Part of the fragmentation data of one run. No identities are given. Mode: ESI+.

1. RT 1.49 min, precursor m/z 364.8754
141.1016:64 164.9175:77 173.0924:72 231.0987:100 266.0744:66 286.0460:82 298.1603:66 298.9232:77 317.1216:67 321.2151:70 341.1711:67 347.6860:69 349.2231:73 357.2186:76

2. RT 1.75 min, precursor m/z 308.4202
107.0490:34 129.1010:100 135.0427:37 160.9496:36 210.8633:34 216.0676:34 236.0686:37 244.1615:34 244.8831:41 246.9947:41 257.1208:38 274.8024:38 279.7004:39 296.9458:40

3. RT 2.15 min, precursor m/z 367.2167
68.8832:43 110.0744:55 120.0800:45 126.0565:46 128.0493:39 129.1003:41 180.0306:41 183.0576:54 211.0628:46 238.8825:40 327.2174:45 339.2181:100 341.2266:41 359.2292:44

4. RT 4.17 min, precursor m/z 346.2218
125.0960:22 165.0915:23 168.0614:23 173.1347:22 174.0743:47 175.0809:43 194.8033:26 218.2104:29 230.1358:100 231.1381:46 281.1698:23 286.1837:30 286.1974:23 286.2085:27

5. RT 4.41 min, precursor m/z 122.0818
50.1507:34 62.2056:40 101.7318:37 107.0716:100

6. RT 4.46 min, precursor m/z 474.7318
115.9752:54 133.0922:47 207.0960:47 229.1503:62 263.9788:60 346.6557:100 371.2637:47 381.8307:64 407.8761:53 409.6816:53 410.2051:52 418.6788:48 435.0212:47 469.3277:52

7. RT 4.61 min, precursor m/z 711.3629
142.9815:37 211.9248:33 226.9454:54 262.1107:33 298.1366:38 344.1869:38 437.1956:100 456.1624:36 559.3320:39 577.3160:33 581.8073:38 587.8243:34 707.4050:33 708.0505:46

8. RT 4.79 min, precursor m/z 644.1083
214.1199:47 215.1368:56 220.1069:82 228.8826:50 313.8762:47 401.4470:49 437.1938:100 458.2688:53 482.9598:50 496.2635:53 514.2710:47 522.7781:97 575.1737:47 579.3361:54

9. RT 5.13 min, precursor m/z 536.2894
107.1212:82 119.0863:58 122.0821:95 202.0509:60 257.0161:100 322.2033:64 351.1183:64 374.9902:61 391.1442:66 419.1965:66 421.1820:61 436.1418:60 437.1877:83 437.2682:60

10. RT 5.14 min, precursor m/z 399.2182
89.0215:36 110.0724:33 113.9918:33 133.0829:32 135.0819:33 144.0609:34 163.1108:32 172.1327:53 183.0712:32 184.0764:34 228.9816:36 286.1978:100 287.2006:33 339.2093:38

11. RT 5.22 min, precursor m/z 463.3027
115.0878:44 129.1363:67 184.0734:47 226.1011:50 238.0684:49 244.1616:45 264.2659:40 265.0133:42 282.2760:66 295.0434:46 393.3859:47 405.2364:40 461.2867:43 463.3037:100

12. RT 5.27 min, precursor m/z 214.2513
123.1173:38 129.1431:35 131.0022:56 134.1355:39 136.9278:43 144.0678:45 171.0965:45 173.9596:37 176.9401:42 180.0853:42 184.1030:38 203.0071:43 210.9586:46 214.2475:100

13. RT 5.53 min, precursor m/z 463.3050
109.0877:20 133.0646:18 160.0354:19 166.0356:23 166.1205:25 206.0654:18 251.0346:23 262.9941:20 286.1207:18 330.1567:20 362.3351:20 406.1667:18 447.3449:21 463.3027:100

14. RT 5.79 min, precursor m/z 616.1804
144.9934:15 147.1060:15 198.1122:16 217.0836:14 229.0748:14 278.9363:17 283.1810:16 291.2333:14 377.2041:15 478.0323:15 508.7462:16 558.1758:14 603.3422:15 616.1720:100

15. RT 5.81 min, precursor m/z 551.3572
155.0057:20 173.0770:19 184.0699:30 201.1246:18 227.8663:19 235.1654:18 247.1702:19 257.0734:20 280.1002:19 289.2477:19 437.1859:19 478.3586:19 549.3256:20 551.3506:100

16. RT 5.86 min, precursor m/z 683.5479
136.0750:15 272.2070:16 272.2892:67 297.0828:15 334.7249:17 343.7843:17 353.2633:100 354.2702:19 399.2248:15 437.1859:29 461.2180:15 617.6016:16 680.4208:16 681.3759:15

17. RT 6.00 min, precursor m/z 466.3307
77.9628:17 129.0030:20 138.9085:18 205.9821:18 243.0534:18 253.0581:16 284.1252:16 294.3093:87 312.3100:21 355.1992:16 392.2875:28 440.8515:16 463.3023:100 464.3040:35

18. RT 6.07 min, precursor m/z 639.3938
132.9864:5 161.1366:5 211.2043:6 319.0870:6 329.1954:7 331.1847:100 332.1886:30 333.1991:9 339.2828:8 396.2937:5 463.2210:9 466.7063:5 559.3102:6 639.4031:21

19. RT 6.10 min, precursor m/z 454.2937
98.9864:32 139.1100:36 148.1424:37 165.0221:31 213.0116:41 276.1061:31 280.2560:31 282.2790:39 313.2001:60 313.2682:100 331.2129:60 334.1248:34 342.2594:57 382.1522:38

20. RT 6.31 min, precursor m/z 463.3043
123.1196:6 157.0840:9 189.9646:6 275.0732:6 292.2971:13 294.3110:20 312.3243:10 371.2594:6 383.1528:6 392.2973:7 419.0495:6 429.8631:6 448.3051:8 463.2998:100

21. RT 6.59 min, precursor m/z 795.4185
184.0684:23 185.0753:8 291.2265:8 399.2150:60 400.2166:13 419.1800:100 420.1835:55 421.1919:10 421.2292:8 455.1572:9 605.5508:9 606.5591:9 607.5534:10 608.5682:7

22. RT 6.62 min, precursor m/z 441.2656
47.0380:13 165.0856:21 287.2454:13 310.3058:13 378.1898:13 379.1497:13 402.2797:14 403.0715:19 432.8252:13 435.2077:14 436.1376:14 438.2613:14 439.2700:14 441.2616:100

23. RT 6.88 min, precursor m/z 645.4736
127.1482:26 209.1353:26 313.1998:40 315.1919:64 316.1960:36 317.2062:29 343.1860:44 353.2615:100 354.2704:40 359.2132:29 375.2460:38 378.7341:26 469.1922:27 587.1768:29

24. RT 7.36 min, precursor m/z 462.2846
123.0730:50 184.8890:48 209.1166:49 231.1379:56 236.9218:50 259.0857:50 273.0575:47 286.9952:53 308.2692:51 313.1925:48 395.2328:49 402.2606:70 433.1840:49 459.3089:100

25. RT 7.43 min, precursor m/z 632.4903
137.0862:37 250.2218:37 267.1287:37 273.1710:44 277.2314:38 301.2028:47 302.2030:100 303.2048:55 321.0264:44 353.2613:92 363.1565:46 381.2940:37 466.3113:38 467.8373:42

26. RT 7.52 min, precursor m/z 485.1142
195.0610:78 195.0961:41 225.0567:45 313.2620:38 323.2220:100 341.2302:96 359.2462:74 410.3972:41 447.0448:37 457.0244:42 482.4137:55 483.2681:55 483.3232:56 483.4374:40

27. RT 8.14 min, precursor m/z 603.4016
137.1375:12 221.0842:13 223.1463:11 245.1543:10 265.1302:15 307.1942:11 381.2953:10 409.2615:10 426.3127:11 450.3066:12 521.3877:13 522.3934:11 543.3758:21 603.3970:100

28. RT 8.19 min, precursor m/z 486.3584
70.8863:32 133.0598:35 155.1244:32 186.8904:32 236.1391:34 262.0955:42 323.2198:64 341.2343:67 343.2649:33 359.2545:84 374.2235:100 431.2289:38 483.3705:45 484.2881:43

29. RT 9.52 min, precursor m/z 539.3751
264.1851:10 266.2419:10 298.1609:10 299.1606:100 300.1587:16 313.1751:47 315.1944:25 404.2601:10 425.3222:10 536.6078:23 537.3529:15 537.4100:12 537.6240:15 539.3703:33

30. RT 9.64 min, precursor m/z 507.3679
121.0933:24 147.1179:24 187.0617:28 225.0883:32 265.0877:27 297.3539:27 397.2226:27 441.2859:27 469.3178:25 480.2651:28 485.0804:27 504.4255:33 505.3387:30 507.3623:100

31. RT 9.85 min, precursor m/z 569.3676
91.9972:46 93.9667:52 111.9980:53 157.0998:53 302.2162:45 309.1186:67 329.1474:43 329.1751:54 481.5254:53 490.5669:48 492.2247:54 566.6467:100 567.3232:43 569.3625:82

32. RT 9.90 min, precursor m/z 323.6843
50.0142:88 178.9661:77 196.9351:78 199.0199:72 201.0396:91 228.1212:77 232.9773:74 260.8240:78 281.9001:85 295.0467:85 297.1858:100 297.3230:88 303.1436:85 308.0356:88

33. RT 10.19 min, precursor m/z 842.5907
101.1173:31 114.9623:39 176.8762:31 184.0714:100 218.8399:29 241.1355:40 310.1427:30 320.1832:27 390.1856:32 426.1895:38 463.2681:33 501.0825:29 762.6072:29 784.6127:43

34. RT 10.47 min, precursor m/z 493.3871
105.0786:28 193.1160:20 223.1307:21 224.8525:20 269.1346:37 270.9845:21 308.0633:19 316.7889:20 358.2078:23 367.7948:23 381.2568:90 382.2592:29 383.2650:20 493.3828:100

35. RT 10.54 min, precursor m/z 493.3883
149.1394:13 182.8318:14 223.1445:17 235.2814:13 265.1400:19 269.1306:24 313.9497:13 314.1577:13 381.2571:71 382.2633:21 464.8528:12 473.4948:13 475.0714:15 493.3837:100

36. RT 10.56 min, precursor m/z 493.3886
169.8529:7 207.1343:7 237.1459:7 255.3129:7 269.1306:21 292.7218:7 339.7587:8 371.8882:8 379.2695:7 381.0650:7 381.2588:85 382.2610:21 383.2635:17 493.3846:100

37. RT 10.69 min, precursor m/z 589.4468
198.8266:28 201.1329:28 247.2076:30 265.1791:39 283.1828:40 313.1788:48 315.1801:27 331.1842:43 345.1473:43 347.1357:50 391.4310:28 427.2458:43 587.4429:68 589.4419:100

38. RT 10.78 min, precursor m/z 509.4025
95.0885:75 121.1025:73 179.8059:80 217.8848:100 238.2565:78 244.2278:75 245.0272:88 254.2532:98 283.1515:95 435.4077:73 469.6602:70 469.9534:92 477.4683:78 506.1711:92

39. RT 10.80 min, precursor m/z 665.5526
121.0621:4 150.0875:5 174.1267:5 177.1268:6 202.1127:5 204.1340:37 250.1388:6 266.1364:4 276.1184:100 277.1209:20 294.1295:10 296.1469:5 662.4632:6 663.4716:4

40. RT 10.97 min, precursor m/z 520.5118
122.0938:56 184.0696:31 185.0694:31 194.0310:39 236.2386:34 252.2663:38 264.2648:100 265.2644:31 313.0353:42 319.2202:34 367.3622:32 499.0366:34 515.2186:35 517.3336:36

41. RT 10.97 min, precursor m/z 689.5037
121.1079:35 132.8480:32 142.9068:37 169.0466:39 184.0695:86 207.1959:31 241.0637:100 242.0608:45 297.1285:91 315.1356:48 459.7987:30 611.8094:35 687.4330:46 687.5466:40

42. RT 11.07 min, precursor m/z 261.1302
115.9620:38 118.0616:68 175.0604:89 213.0000:52 214.1481:39 216.1727:59 232.1187:45 232.9983:41 234.1168:53 235.1100:42 245.0818:56 245.1133:100 248.1271:96 259.1306:39

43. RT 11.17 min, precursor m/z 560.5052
105.0051:97 123.0134:77 163.0706:68 217.1021:100 405.3276:97 406.7303:77 437.4828:97 465.8163:91 490.4604:68 490.6894:70 500.1319:74 527.9478:70 549.1696:92 557.4739:82

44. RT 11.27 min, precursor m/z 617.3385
55.8939:8 173.1184:8 229.2006:7 252.1252:9 278.9256:7 281.1589:7 312.1677:100 313.1747:28 314.1643:8 331.1842:18 478.8271:8 603.4041:8 615.4711:9 615.5418:9

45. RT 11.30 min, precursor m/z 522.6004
109.1001:7 183.0954:7 185.9836:7 192.9976:8 266.2811:6 267.1159:8 315.6929:8 383.2620:11 425.7536:8 434.3988:8 438.8165:9 439.7420:13 519.4021:7 522.5952:100

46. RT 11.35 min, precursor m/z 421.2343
71.9295:72 148.0088:57 159.1199:48 183.0056:54 205.0063:56 207.0331:57 221.1777:48 248.0765:62 267.0982:49 321.1417:95 325.1612:61 325.6671:54 352.6690:100 353.0606:54

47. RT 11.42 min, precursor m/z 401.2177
197.0083:16 251.1923:17 254.8368:16 264.1082:18 270.0596:18 312.2958:17 320.3788:20 326.1432:19 344.6562:18 352.6751:100 353.1802:37 353.6744:34 354.1789:32 355.1852:19

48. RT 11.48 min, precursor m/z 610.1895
147.0666:12 149.0428:14 172.1135:15 221.0832:28 239.0947:24 266.9945:16 281.0486:27 285.0081:13 299.0565:36 355.0681:100 356.0671:28 357.0676:20 400.9791:12 415.0342:11

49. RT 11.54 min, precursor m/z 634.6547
201.9177:21 250.2449:71 258.8109:19 264.2700:34 268.2943:100 282.9933:21 286.3067:42 293.2084:22 571.5098:24 616.6284:40 617.6447:20 631.4877:21 632.4998:19 634.6453:37

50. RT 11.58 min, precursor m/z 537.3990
133.0855:21 190.1049:20 256.2576:22 280.2473:23 282.2739:19 284.2951:51 285.2975:20 381.8001:19 408.7849:19 430.3592:18 465.3254:19 523.5198:19 535.2973:19 537.4000:100

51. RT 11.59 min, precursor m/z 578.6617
210.0994:13 237.2169:11 299.2691:10 407.7039:10 412.1698:14 437.8847:14 445.3748:10 489.3714:11 537.1903:12 538.8834:10 548.4319:10 576.3939:25 576.5198:11 578.6604:100

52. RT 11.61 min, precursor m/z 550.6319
135.0518:13 188.0780:14 264.2625:13 270.2685:11 282.2646:12 304.7391:11 313.1758:14 320.9447:15 413.2598:13 431.5143:10 466.2816:11 548.4150:15 548.6123:10 550.6265:100

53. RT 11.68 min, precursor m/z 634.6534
109.0993:30 172.0569:27 210.1206:29 250.2518:33 251.2754:28 266.2728:68 266.3020:29 268.2943:100 273.2207:31 283.2794:28 286.3011:27 324.3185:33 406.4201:40 616.6423:40

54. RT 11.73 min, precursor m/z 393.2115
144.9803:55 146.9819:43 184.0668:92 206.1179:38 237.1043:77 249.1579:67 261.0377:62 317.1198:52 366.2915:75 391.2591:100

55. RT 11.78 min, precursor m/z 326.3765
94.0168:19 98.9805:27 124.1256:26 142.0126:26 179.1870:17 186.2203:27 233.8887:15 256.9645:18 263.8876:22 275.0728:19 314.1711:23 323.6685:23 324.2003:46 326.3740:100

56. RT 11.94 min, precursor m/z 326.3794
107.0656:37 127.8897:34 137.0607:37 161.1038:31 165.0889:29 173.1922:28 184.0898:29 186.2167:100 188.2307:39 220.8655:33 230.1568:37 249.9389:34 256.1081:28 326.3750:96

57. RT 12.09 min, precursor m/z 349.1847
62.0142:100 98.9802:71 112.1366:68 127.0829:72 146.0939:80 152.0993:89 174.0063:66 184.0673:54 255.1052:75 264.2642:88 286.1325:54 287.1764:91 293.0199:61 303.1669:63

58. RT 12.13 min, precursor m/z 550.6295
99.0812:5 132.0679:5 137.1091:5 217.1032:5 275.1546:4 311.2055:5 313.1743:10 346.8846:4 354.7710:5 427.2757:5 438.2108:5 478.6611:5 491.6501:5 550.6249:100

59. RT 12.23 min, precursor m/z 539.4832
123.1172:22 139.9816:23 201.0956:19 202.1040:20 243.1480:22 285.1887:35 318.0785:23 395.1301:24 496.9662:22 512.5383:22 536.6130:35 537.5307:20 537.6371:20 539.4803:100

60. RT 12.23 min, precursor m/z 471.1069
105.0521:27 116.0552:23 121.0888:18 172.1085:100 200.0649:20 219.7491:19 229.1194:18 259.1049:23 286.0324:21 301.1555:18 453.3496:19 457.9220:27 468.4347:20 469.4061:22

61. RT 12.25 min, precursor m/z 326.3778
94.8850:57 100.1363:65 134.1284:77 268.3047:55 277.7603:49 280.1922:75 292.9873:63 299.1960:100 300.2085:50 306.2491:63 311.0331:73 311.2015:50 312.2276:50 324.2388:71

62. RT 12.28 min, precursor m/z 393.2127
82.0136:70 149.0510:87 163.1327:68 193.1586:100 195.1569:97 230.0767:75 245.7556:86 253.1096:63 293.1724:65 315.2405:73 319.3577:63 322.3934:73 335.3755:73 350.1679:63

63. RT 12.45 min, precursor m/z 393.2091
121.0258:27 137.0377:32 147.1111:25 149.0239:52 149.1298:31 190.9944:23 201.1700:26 284.0088:25 362.1537:27 363.9424:21 366.1617:25 377.3013:38 391.1786:31 393.2061:100

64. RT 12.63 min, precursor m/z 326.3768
114.8509:29 125.9758:26 175.0892:22 186.2106:24 187.1321:21 215.8858:20 218.8624:20 219.1538:22 235.0396:22 295.1317:24 299.1740:24 302.3369:29 320.1247:23 326.3759:100

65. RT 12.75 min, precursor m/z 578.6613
111.1178:26 133.9765:22 167.0671:22 264.2654:21 297.0826:26 324.2839:25 379.2182:19 393.2068:21 501.2270:25 533.4968:19 551.3441:33 575.3856:20 576.3593:23 578.6561:100

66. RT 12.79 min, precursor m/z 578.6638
116.9194:17 156.1369:16 210.1077:19 213.1137:19 250.2567:16 256.0986:18 265.2599:16 315.1384:18 408.8365:16 487.9636:18 516.4285:17 517.8306:23 560.0430:18 578.6603:100

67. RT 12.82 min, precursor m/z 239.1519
173.0765:45 182.1595:45 187.9955:50 194.0954:62 195.0887:52 197.0799:48 198.1089:49 209.2113:53 220.1028:77 222.1269:100 223.1323:50 224.1038:91 224.1273:51 226.1694:45

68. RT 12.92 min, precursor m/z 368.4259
90.9056:65 111.0466:66 111.1199:58 148.0940:59 238.2708:88 280.1162:71 309.1744:67 313.2233:64 324.1982:56 324.3116:100 324.3406:70 335.2819:60 350.8156:57 366.3734:63

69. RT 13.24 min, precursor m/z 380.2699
97.0705:33 123.1216:41 198.9384:36 214.9163:44 226.1606:44 239.1496:36 277.2905:43 289.0068:36 290.1339:35 306.7834:45 313.2056:53 331.2154:45 371.2672:100 377.6668:39

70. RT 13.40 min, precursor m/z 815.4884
161.1591:32 168.0648:34 184.0725:73 204.0826:99 226.0083:33 275.0910:32 366.1391:100 436.2407:33 532.9235:32 630.6075:32 642.8809:38 812.5540:56 812.6180:40 813.6750:38

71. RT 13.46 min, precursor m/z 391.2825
224.0777:44 246.0421:46 302.1573:52 319.0085:42 330.2352:42 334.0630:45 347.1816:48 348.1607:57 362.2526:82 369.0317:58 369.2610:57 371.2561:100 372.2611:52 389.2652:49

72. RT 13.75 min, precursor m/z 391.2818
137.0629:42 149.0229:100 174.9133:40 212.0116:38 240.9650:30 243.0659:34 262.9162:34 294.8659:36 298.1984:35 313.2132:30 323.2396:32 344.1315:30 350.8719:43 364.1995:37

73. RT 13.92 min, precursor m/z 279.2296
96.9748:51 110.9777:44 152.8934:41 152.9475:47 167.9086:50 175.0266:53 179.9215:49 189.0366:56 193.8080:48 195.9097:100 195.9598:57 203.9324:49 213.9217:56 224.1111:47

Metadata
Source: Homo sapiens
MS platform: maXis
Study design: Longitudinal sputum samples from a single cystic fibrosis patient over about four years, covering four pulmonary exacerbation events. The study asks whether lipids and other metabolites track exacerbation, treatment and stable states in this individual.
Preparation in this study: Sputum extracted sequentially with ethyl acetate then methanol, dried, redissolved in methanol. Bruker maXis qTOF, water/acetonitrile gradient with 0.1% formic acid, positive mode data-dependent MS/MS.
Extract: ethyl acetate then methanol
Method: maXis qTOF, positive mode
Clinical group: cystic fibrosis
Material: sputum
Study: 4y longitudinal
